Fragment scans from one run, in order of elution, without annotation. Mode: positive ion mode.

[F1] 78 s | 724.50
<peaks>
158.963 <17>
206.893 <21>
216.922 <100>
218.920 <34>
226.952 <64>
232.898 <25>
256.819 <16>
264.852 <16>
266.848 <17>
382.766 <21>
390.799 <22>
392.796 <30>
394.792 <14>
400.827 <23>
402.823 <23>
410.854 <16>
440.723 <14>
450.753 <16>
460.783 <17>
510.710 <14>
518.739 <15>
568.667 <14>
576.703 <22>
578.702 <18>
584.732 <15>
586.730 <25>
588.728 <15>
596.765 <16>
644.688 <16>
702.648 <26>
704.647 <27>
706.637 <17>
710.671 <18>
712.678 <29>
714.675 <23>
722.705 <24>
</peaks>

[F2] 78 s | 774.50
<peaks>
216.923 <100>
218.920 <35>
226.952 <79>
232.896 <24>
256.820 <21>
266.849 <20>
382.768 <25>
384.765 <21>
390.798 <26>
392.796 <37>
400.828 <27>
402.825 <24>
450.756 <20>
508.714 <25>
510.713 <21>
518.743 <26>
520.738 <18>
576.700 <21>
634.660 <26>
636.655 <23>
644.694 <31>
646.686 <25>
654.720 <25>
702.644 <21>
704.642 <18>
750.573 <20>
752.577 <27>
754.568 <27>
758.590 <20>
760.604 <40>
762.601 <42>
764.599 <33>
766.586 <18>
768.633 <36>
770.636 <42>
772.632 <48>
</peaks>

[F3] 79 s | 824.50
<peaks>
216.923 <100>
218.921 <35>
226.953 <87>
232.898 <28>
382.767 <27>
392.797 <28>
440.727 <24>
500.681 <25>
508.716 <35>
510.715 <23>
566.673 <27>
568.672 <26>
576.704 <23>
684.593 <23>
692.618 <26>
694.618 <32>
702.656 <24>
704.646 <26>
750.585 <30>
752.574 <24>
760.610 <30>
762.593 <33>
770.639 <28>
772.641 <23>
800.504 <35>
802.503 <44>
804.496 <45>
806.511 <36>
808.535 <47>
810.531 <62>
812.533 <54>
814.528 <37>
816.534 <49>
818.564 <52>
820.563 <45>
822.555 <47>
</peaks>

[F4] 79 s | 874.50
<peaks>
158.965 <23>
216.923 <100>
218.920 <37>
226.952 <100>
232.895 <22>
760.602 <25>
762.603 <25>
788.477 <26>
790.482 <35>
792.473 <33>
794.466 <26>
796.466 <23>
798.498 <34>
800.505 <49>
802.504 <36>
804.492 <31>
806.489 <28>
808.539 <33>
810.536 <44>
812.536 <37>
814.519 <34>
816.516 <29>
818.566 <36>
820.557 <25>
830.594 <24>
850.626 <27>
854.595 <33>
855.545 <29>
856.579 <26>
860.578 <27>
864.592 <24>
866.583 <32>
867.575 <22>
868.584 <24>
869.587 <25>
872.601 <26>
</peaks>

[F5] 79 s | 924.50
<peaks>
216.923 <100>
218.920 <31>
226.952 <96>
232.897 <24>
780.446 <23>
780.668 <27>
782.440 <24>
788.463 <34>
790.475 <44>
792.474 <37>
794.458 <40>
796.474 <42>
798.497 <41>
800.507 <53>
802.502 <52>
804.503 <35>
806.506 <36>
808.533 <57>
810.532 <61>
812.528 <52>
814.521 <39>
820.557 <31>
822.548 <23>
900.569 <35>
902.568 <37>
904.587 <64>
905.576 <27>
906.607 <73>
908.601 <53>
910.601 <40>
912.570 <35>
914.586 <54>
917.572 <30>
918.510 <23>
920.574 <38>
922.568 <35>
</peaks>

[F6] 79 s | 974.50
<peaks>
216.922 <92>
218.920 <35>
226.951 <100>
232.897 <32>
780.444 <35>
782.440 <27>
790.476 <39>
792.472 <44>
794.466 <29>
798.490 <32>
800.496 <32>
818.557 <27>
820.559 <32>
824.528 <30>
826.542 <29>
830.578 <35>
832.575 <30>
951.509 <43>
952.523 <62>
953.529 <34>
954.522 <74>
955.522 <43>
956.538 <85>
957.528 <50>
958.530 <70>
959.547 <31>
960.527 <55>
961.543 <28>
962.525 <60>
964.554 <77>
965.546 <50>
966.565 <70>
967.528 <31>
968.544 <63>
970.531 <54>
974.498 <45>
</peaks>

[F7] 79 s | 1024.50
<peaks>
216.922 <70>
226.952 <100>
782.442 <30>
790.476 <26>
792.472 <29>
798.503 <30>
810.534 <38>
812.527 <30>
820.562 <30>
1000.514 <27>
1001.512 <37>
1002.471 <54>
1003.489 <37>
1004.467 <83>
1005.547 <27>
1006.465 <67>
1007.521 <37>
1008.474 <64>
1009.486 <34>
1010.464 <44>
1011.486 <37>
1012.490 <77>
1013.500 <50>
1014.500 <80>
1015.491 <36>
1016.484 <75>
1017.488 <39>
1018.473 <57>
1019.509 <38>
1020.497 <70>
1021.512 <30>
1022.513 <76>
</peaks>

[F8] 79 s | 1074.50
<peaks>
216.924 <80>
226.954 <100>
232.897 <29>
790.474 <32>
792.465 <29>
798.502 <43>
800.512 <37>
802.509 <33>
806.480 <28>
810.532 <56>
812.530 <35>
814.517 <26>
1051.492 <45>
1052.424 <45>
1052.525 <37>
1053.466 <41>
1054.456 <75>
1055.489 <53>
1056.400 <48>
1057.485 <34>
1058.417 <86>
1059.491 <45>
1060.442 <66>
1061.499 <30>
1062.432 <94>
1063.486 <55>
1064.428 <61>
1065.474 <58>
1066.440 <85>
1068.427 <76>
1069.463 <37>
1070.448 <72>
1071.440 <61>
1072.453 <90>
</peaks>

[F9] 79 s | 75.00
<peaks>
53.002 <16>
53.020 <7>
55.053 <5>
56.053 <10>
56.967 <10>
58.050 <19>
59.049 <100>
60.053 <16>
61.030 <12>
64.017 <28>
65.041 <12>
67.021 <5>
70.066 <13>
71.064 <11>
72.082 <6>
73.067 <8>
</peaks>

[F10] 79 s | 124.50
<peaks>
56.049 <5>
64.016 <19>
70.065 <14>
80.947 <100>
82.945 <41>
84.045 <8>
84.080 <15>
90.976 <28>
</peaks>

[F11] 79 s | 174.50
<peaks>
70.064 <15>
80.948 <100>
82.945 <46>
84.080 <8>
90.977 <41>
96.922 <6>
110.071 <18>
116.069 <5>
130.087 <5>
138.906 <6>
140.907 <5>
156.079 <9>
</peaks>

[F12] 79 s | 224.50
<peaks>
80.948 <100>
82.945 <34>
90.977 <53>
96.922 <12>
98.920 <6>
120.002 <5>
158.964 <16>
177.061 <5>
191.040 <10>
191.074 <4>
202.069 <6>
203.053 <29>
219.083 <12>
</peaks>

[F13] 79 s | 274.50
<peaks>
80.947 <100>
82.944 <32>
86.097 <6>
90.976 <21>
96.921 <11>
98.919 <4>
104.107 <21>
134.017 <8>
138.905 <8>
140.902 <7>
149.023 <6>
150.012 <7>
158.963 <12>
164.920 <7>
191.039 <9>
196.865 <7>
198.862 <8>
200.040 <5>
206.893 <17>
208.890 <12>
216.922 <23>
218.919 <10>
219.082 <8>
221.018 <73>
222.021 <8>
222.870 <4>
226.951 <10>
236.992 <6>
258.108 <4>
</peaks>

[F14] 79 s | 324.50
<peaks>
80.946 <77>
82.944 <27>
86.095 <4>
90.976 <20>
96.920 <9>
104.106 <21>
120.002 <5>
134.018 <9>
138.905 <6>
140.902 <4>
150.013 <6>
158.964 <7>
164.920 <5>
177.060 <4>
191.041 <26>
191.075 <6>
196.865 <10>
198.862 <8>
198.975 <10>
200.039 <7>
203.053 <6>
206.893 <24>
208.890 <19>
216.921 <47>
218.919 <22>
221.018 <85>
222.021 <9>
222.869 <6>
226.951 <8>
232.896 <5>
254.822 <6>
256.819 <8>
280.090 <100>
281.095 <19>
301.140 <12>
302.073 <4>
</peaks>

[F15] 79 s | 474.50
<peaks>
80.946 <25>
82.944 <12>
90.975 <16>
96.921 <10>
150.013 <7>
158.962 <21>
191.040 <17>
196.864 <15>
198.861 <19>
206.893 <35>
208.890 <25>
216.922 <100>
218.919 <41>
222.869 <9>
226.950 <44>
232.897 <18>
254.823 <20>
256.820 <28>
258.817 <14>
264.853 <17>
266.848 <19>
280.090 <22>
332.839 <9>
334.836 <8>
342.869 <9>
344.865 <7>
352.897 <9>
382.768 <10>
384.764 <7>
390.799 <8>
392.796 <14>
394.789 <7>
400.827 <11>
402.824 <10>
410.854 <7>
467.101 <11>
</peaks>

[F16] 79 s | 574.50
<peaks>
80.947 <12>
90.976 <10>
158.964 <15>
191.039 <14>
196.863 <11>
198.861 <15>
206.894 <31>
208.890 <21>
216.922 <100>
218.919 <34>
226.951 <41>
232.897 <15>
254.823 <22>
256.820 <29>
258.816 <14>
264.851 <21>
266.848 <18>
324.806 <10>
380.768 <12>
382.766 <20>
384.765 <13>
390.799 <16>
392.798 <25>
394.792 <13>
400.829 <14>
402.824 <14>
440.727 <14>
442.722 <12>
448.756 <10>
450.754 <16>
452.751 <11>
458.786 <10>
460.783 <14>
508.711 <11>
566.671 <10>
568.667 <10>
</peaks>

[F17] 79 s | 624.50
<peaks>
80.947 <12>
158.964 <19>
191.041 <16>
198.863 <11>
206.894 <26>
208.891 <20>
216.923 <100>
218.921 <34>
226.952 <56>
232.898 <23>
254.825 <25>
256.822 <31>
258.818 <16>
264.854 <21>
266.850 <22>
372.739 <12>
380.771 <15>
382.767 <22>
384.764 <17>
390.801 <17>
392.798 <22>
394.793 <12>
400.827 <15>
402.826 <13>
410.859 <13>
430.697 <11>
440.728 <12>
442.723 <13>
450.754 <11>
498.681 <13>
500.682 <12>
508.717 <18>
510.708 <15>
518.744 <12>
576.702 <10>
615.138 <12>
</peaks>

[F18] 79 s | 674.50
<peaks>
158.963 <16>
191.040 <16>
206.893 <22>
208.890 <16>
216.922 <100>
218.919 <36>
226.951 <60>
232.897 <23>
254.825 <19>
256.821 <22>
258.817 <11>
264.852 <16>
266.849 <16>
372.738 <11>
382.767 <16>
390.800 <18>
392.795 <21>
394.793 <12>
400.826 <23>
402.824 <20>
410.856 <15>
412.854 <11>
432.693 <11>
440.722 <12>
450.754 <11>
500.681 <12>
518.736 <12>
526.774 <11>
528.772 <15>
556.643 <12>
558.641 <12>
566.671 <12>
568.668 <15>
654.716 <17>
656.714 <14>
664.738 <12>
</peaks>

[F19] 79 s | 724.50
<peaks>
158.962 <13>
191.039 <13>
206.892 <18>
208.889 <13>
216.921 <100>
218.919 <33>
226.950 <59>
232.895 <25>
254.822 <13>
256.819 <16>
264.850 <14>
266.847 <13>
382.765 <20>
390.798 <19>
392.794 <27>
394.792 <13>
400.824 <19>
402.824 <18>
450.753 <14>
460.783 <13>
508.708 <16>
510.708 <14>
518.741 <16>
566.666 <13>
576.698 <19>
578.696 <15>
584.728 <13>
586.728 <19>
596.756 <18>
634.654 <16>
702.647 <24>
704.638 <22>
706.627 <15>
712.672 <19>
714.667 <20>
722.697 <21>
</peaks>

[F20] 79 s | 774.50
<peaks>
216.921 <100>
218.918 <31>
226.950 <68>
232.894 <23>
256.818 <19>
382.764 <27>
390.795 <25>
392.793 <34>
400.827 <19>
402.823 <20>
440.725 <19>
498.682 <18>
508.710 <23>
510.706 <20>
518.740 <21>
576.696 <23>
624.623 <18>
632.659 <18>
634.652 <24>
636.651 <23>
642.680 <18>
644.682 <29>
646.681 <26>
654.713 <19>
750.571 <18>
752.568 <26>
754.560 <24>
756.557 <18>
758.589 <20>
760.603 <36>
762.602 <40>
764.589 <30>
766.592 <25>
768.624 <23>
770.628 <36>
772.625 <43>
</peaks>

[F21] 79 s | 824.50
<peaks>
216.923 <100>
218.921 <36>
226.952 <69>
382.770 <30>
392.798 <27>
440.727 <27>
498.686 <28>
508.714 <24>
558.640 <26>
566.674 <24>
576.701 <26>
684.587 <27>
690.605 <25>
692.613 <25>
694.613 <27>
696.607 <27>
704.639 <29>
750.573 <25>
752.573 <29>
754.575 <27>
760.611 <25>
762.598 <29>
772.628 <24>
782.438 <29>
800.498 <43>
802.499 <61>
804.496 <47>
806.499 <50>
808.528 <56>
810.528 <76>
812.532 <60>
814.524 <44>
816.531 <46>
818.561 <54>
820.560 <69>
822.559 <46>
</peaks>

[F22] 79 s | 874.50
<peaks>
216.922 <100>
218.919 <30>
226.952 <95>
232.896 <32>
760.596 <25>
782.433 <28>
790.478 <34>
792.470 <37>
794.470 <32>
796.463 <29>
798.500 <48>
800.503 <51>
802.504 <45>
804.496 <31>
806.508 <34>
808.538 <38>
810.536 <45>
812.531 <41>
814.527 <29>
818.544 <42>
820.555 <33>
822.556 <31>
828.559 <29>
850.641 <29>
851.569 <26>
853.563 <33>
854.573 <41>
857.578 <28>
859.579 <25>
861.563 <35>
863.576 <27>
864.571 <30>
865.556 <25>
867.578 <26>
869.573 <29>
872.554 <25>
</peaks>

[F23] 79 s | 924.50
<peaks>
216.922 <100>
218.919 <29>
226.950 <82>
782.446 <32>
788.465 <36>
790.469 <50>
792.461 <48>
794.470 <50>
796.464 <42>
798.502 <42>
800.494 <67>
802.495 <70>
804.490 <55>
806.475 <27>
808.527 <50>
810.526 <59>
812.520 <57>
814.510 <39>
820.557 <31>
900.565 <41>
901.539 <32>
902.544 <48>
904.580 <30>
905.534 <28>
906.592 <59>
907.575 <29>
908.598 <60>
910.578 <41>
911.559 <33>
912.574 <33>
914.580 <52>
916.534 <28>
916.613 <30>
917.516 <27>
920.548 <28>
922.567 <39>
</peaks>

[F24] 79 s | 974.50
<peaks>
216.922 <99>
218.920 <38>
226.950 <91>
780.448 <52>
782.444 <49>
784.440 <41>
788.455 <40>
790.472 <47>
792.464 <61>
794.467 <38>
800.495 <50>
818.562 <35>
820.553 <35>
822.549 <35>
826.533 <48>
828.576 <35>
830.589 <48>
951.519 <39>
952.506 <73>
954.539 <93>
955.527 <51>
956.525 <100>
957.535 <44>
958.530 <80>
959.519 <60>
960.519 <75>
961.519 <47>
962.525 <67>
963.525 <43>
964.553 <88>
966.551 <92>
967.513 <47>
968.538 <71>
970.490 <61>
971.507 <41>
972.503 <85>
</peaks>

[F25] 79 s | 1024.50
<peaks>
216.924 <75>
218.922 <30>
226.953 <82>
782.434 <35>
788.467 <36>
792.466 <31>
798.500 <33>
800.502 <29>
806.475 <29>
808.538 <41>
810.534 <52>
812.531 <45>
816.491 <33>
824.543 <29>
1000.488 <28>
1001.531 <42>
1002.462 <68>
1003.483 <41>
1004.479 <88>
1005.499 <36>
1006.469 <94>
1008.454 <52>
1009.474 <42>
1010.472 <65>
1012.491 <85>
1013.500 <51>
1014.495 <100>
1015.492 <47>
1016.487 <67>
1017.506 <34>
1018.484 <76>
1019.480 <34>
1020.504 <71>
1021.484 <40>
1022.510 <73>
1024.499 <66>
</peaks>

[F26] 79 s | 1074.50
<peaks>
216.924 <60>
226.953 <80>
790.474 <40>
792.474 <33>
798.501 <40>
800.505 <48>
802.504 <49>
804.499 <44>
806.482 <30>
808.535 <27>
810.534 <28>
812.520 <52>
998.440 <33>
1051.450 <49>
1052.405 <63>
1053.475 <41>
1054.403 <91>
1055.486 <45>
1056.396 <75>
1057.479 <43>
1058.405 <45>
1058.485 <29>
1059.491 <48>
1060.424 <83>
1062.427 <100>
1063.464 <53>
1064.432 <73>
1065.449 <48>
1066.417 <67>
1068.441 <61>
1069.512 <30>
1070.441 <68>
1071.459 <38>
1072.458 <74>
</peaks>

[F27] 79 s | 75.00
<peaks>
53.035 <5>
55.053 <5>
59.048 <100>
61.029 <19>
64.014 <14>
65.025 <8>
70.063 <14>
72.080 <4>
</peaks>

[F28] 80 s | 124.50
<peaks>
56.050 <5>
58.066 <9>
60.081 <11>
64.016 <17>
70.066 <13>
80.948 <100>
82.945 <42>
84.044 <12>
84.080 <13>
90.977 <25>
104.107 <25>
116.075 <5>
</peaks>

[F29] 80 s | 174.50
<peaks>
60.055 <5>
70.064 <35>
80.946 <100>
82.943 <38>
83.058 <5>
84.080 <6>
90.975 <33>
96.921 <5>
110.069 <12>
116.069 <10>
130.092 <8>
134.018 <4>
138.051 <5>
138.905 <6>
151.045 <5>
157.088 <5>
158.090 <4>
</peaks>

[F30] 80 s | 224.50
<peaks>
80.947 <100>
82.945 <34>
90.977 <49>
96.922 <14>
98.918 <6>
120.002 <5>
134.019 <5>
158.964 <14>
159.051 <6>
164.922 <4>
177.061 <7>
191.041 <12>
202.070 <6>
203.053 <53>
204.056 <10>
219.083 <20>
</peaks>

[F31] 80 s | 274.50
<peaks>
80.947 <100>
82.944 <31>
86.096 <7>
90.976 <17>
96.921 <12>
104.106 <28>
134.018 <7>
138.906 <8>
140.903 <7>
150.014 <5>
158.965 <9>
164.922 <5>
191.042 <8>
196.865 <5>
198.863 <6>
203.054 <4>
206.895 <15>
208.891 <11>
216.924 <21>
219.084 <10>
221.019 <78>
222.022 <11>
226.952 <7>
236.992 <8>
258.111 <6>
</peaks>

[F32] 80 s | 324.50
<peaks>
80.947 <52>
82.944 <20>
90.976 <16>
96.921 <11>
98.919 <4>
104.106 <17>
120.003 <4>
134.018 <10>
138.906 <7>
140.902 <5>
150.012 <6>
158.964 <7>
164.923 <4>
191.041 <26>
196.865 <9>
198.862 <10>
198.974 <11>
200.040 <5>
203.053 <15>
206.895 <24>
208.891 <17>
216.923 <45>
218.921 <20>
219.083 <5>
221.018 <88>
222.022 <9>
222.872 <5>
226.952 <7>
254.824 <6>
256.821 <8>
258.819 <5>
280.092 <100>
281.096 <21>
301.141 <11>
</peaks>

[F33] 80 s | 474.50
<peaks>
80.946 <25>
82.944 <11>
90.975 <15>
96.920 <11>
134.018 <8>
158.964 <20>
191.041 <28>
196.864 <14>
198.862 <21>
206.894 <39>
208.891 <26>
216.923 <100>
218.919 <40>
221.017 <11>
222.871 <11>
224.865 <8>
226.952 <39>
232.898 <17>
254.824 <22>
256.822 <34>
258.818 <14>
264.853 <17>
266.849 <20>
280.093 <35>
332.839 <8>
334.837 <10>
342.866 <9>
352.895 <9>
372.736 <8>
382.768 <14>
384.766 <9>
390.799 <12>
392.796 <15>
400.828 <11>
402.825 <11>
467.103 <11>
</peaks>

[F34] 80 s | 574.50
<peaks>
80.947 <12>
158.963 <13>
191.040 <17>
196.863 <12>
198.861 <14>
206.893 <33>
208.890 <22>
216.922 <100>
218.919 <28>
226.951 <34>
232.897 <14>
254.822 <21>
256.819 <29>
258.817 <16>
264.852 <19>
266.849 <20>
280.092 <11>
324.807 <9>
380.770 <13>
382.767 <18>
384.763 <12>
390.799 <17>
392.795 <20>
394.792 <11>
400.827 <12>
402.825 <11>
440.725 <12>
442.723 <11>
448.758 <9>
450.755 <15>
452.753 <10>
458.786 <10>
460.783 <12>
498.686 <8>
508.710 <10>
518.744 <10>
</peaks>

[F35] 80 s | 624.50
<peaks>
80.947 <13>
158.963 <20>
191.040 <20>
196.863 <13>
198.862 <16>
206.894 <31>
208.890 <21>
216.922 <100>
218.919 <38>
226.951 <59>
232.897 <26>
254.822 <33>
256.820 <44>
258.816 <21>
264.852 <26>
266.848 <26>
372.739 <17>
380.770 <18>
382.767 <28>
384.765 <19>
390.798 <21>
392.795 <28>
394.793 <14>
400.827 <17>
402.823 <16>
430.697 <13>
432.691 <15>
440.724 <17>
450.752 <13>
490.653 <13>
498.682 <19>
500.680 <15>
506.717 <13>
508.712 <20>
510.708 <20>
518.740 <17>
</peaks>

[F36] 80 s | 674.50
<peaks>
158.963 <15>
191.040 <20>
206.893 <23>
208.890 <16>
216.921 <100>
218.919 <34>
226.951 <53>
232.897 <25>
254.822 <20>
256.819 <25>
258.816 <12>
264.852 <16>
266.848 <15>
380.770 <13>
382.765 <18>
390.798 <17>
392.794 <20>
400.827 <22>
402.824 <21>
410.854 <16>
412.852 <13>
430.693 <14>
440.724 <14>
442.722 <12>
498.685 <12>
500.676 <13>
528.773 <17>
556.640 <14>
558.638 <17>
560.638 <13>
566.663 <15>
568.669 <14>
586.726 <13>
654.712 <16>
656.709 <13>
664.743 <13>
</peaks>

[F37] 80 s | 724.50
<peaks>
191.039 <17>
206.894 <19>
216.922 <100>
218.919 <32>
226.952 <56>
232.896 <25>
256.820 <17>
266.848 <17>
382.767 <21>
384.760 <14>
390.799 <24>
392.795 <25>
400.825 <20>
402.823 <24>
450.753 <18>
460.780 <16>
508.711 <17>
510.710 <14>
518.738 <17>
566.668 <16>
574.697 <15>
576.701 <23>
578.700 <17>
584.725 <18>
586.727 <22>
588.723 <16>
634.655 <16>
644.684 <14>
702.646 <24>
704.649 <22>
706.633 <19>
710.674 <15>
712.679 <24>
714.672 <23>
716.657 <19>
722.700 <23>
</peaks>

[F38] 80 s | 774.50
<peaks>
216.922 <100>
218.920 <31>
226.951 <66>
232.896 <25>
256.822 <22>
382.767 <30>
390.798 <21>
392.796 <38>
400.830 <21>
430.698 <23>
432.693 <21>
440.725 <23>
490.651 <20>
508.710 <25>
510.708 <24>
518.744 <26>
576.700 <21>
586.728 <20>
626.625 <21>
634.655 <25>
636.657 <26>
638.645 <20>
644.688 <32>
646.686 <23>
654.712 <23>
750.572 <21>
752.571 <29>
754.571 <30>
756.569 <20>
760.602 <46>
762.602 <47>
764.592 <31>
766.572 <21>
768.628 <31>
770.634 <47>
772.630 <44>
</peaks>

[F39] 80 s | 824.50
<peaks>
216.922 <100>
218.919 <33>
226.952 <74>
232.897 <27>
382.768 <27>
392.797 <27>
440.726 <27>
498.685 <26>
500.681 <26>
508.716 <25>
566.672 <38>
568.669 <30>
634.652 <25>
684.584 <32>
686.583 <26>
692.609 <31>
694.613 <27>
702.641 <29>
752.570 <29>
760.608 <27>
762.606 <30>
770.632 <24>
782.437 <27>
792.467 <26>
800.504 <41>
802.498 <57>
804.489 <46>
806.501 <40>
808.528 <58>
810.530 <69>
812.528 <70>
814.521 <51>
816.531 <42>
818.561 <51>
820.562 <66>
822.555 <50>
</peaks>

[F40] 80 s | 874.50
<peaks>
216.923 <100>
218.920 <33>
226.952 <78>
232.897 <30>
760.600 <37>
762.600 <29>
780.456 <30>
782.444 <37>
790.470 <38>
792.474 <44>
794.466 <37>
796.467 <33>
798.503 <51>
800.510 <54>
802.504 <51>
804.490 <32>
806.501 <34>
808.535 <37>
810.533 <65>
812.527 <44>
814.515 <34>
816.519 <40>
818.553 <41>
820.563 <41>
822.552 <36>
830.587 <30>
850.634 <30>
854.588 <46>
856.584 <35>
857.556 <36>
864.575 <38>
866.576 <38>
867.576 <29>
868.566 <37>
869.577 <35>
872.569 <31>
</peaks>

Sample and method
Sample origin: Homo sapiens
MS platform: TripleTOF 5600+
Sample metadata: method: SWATH positive mode; material: serum; clinical group: NASH without carcinoma
Title: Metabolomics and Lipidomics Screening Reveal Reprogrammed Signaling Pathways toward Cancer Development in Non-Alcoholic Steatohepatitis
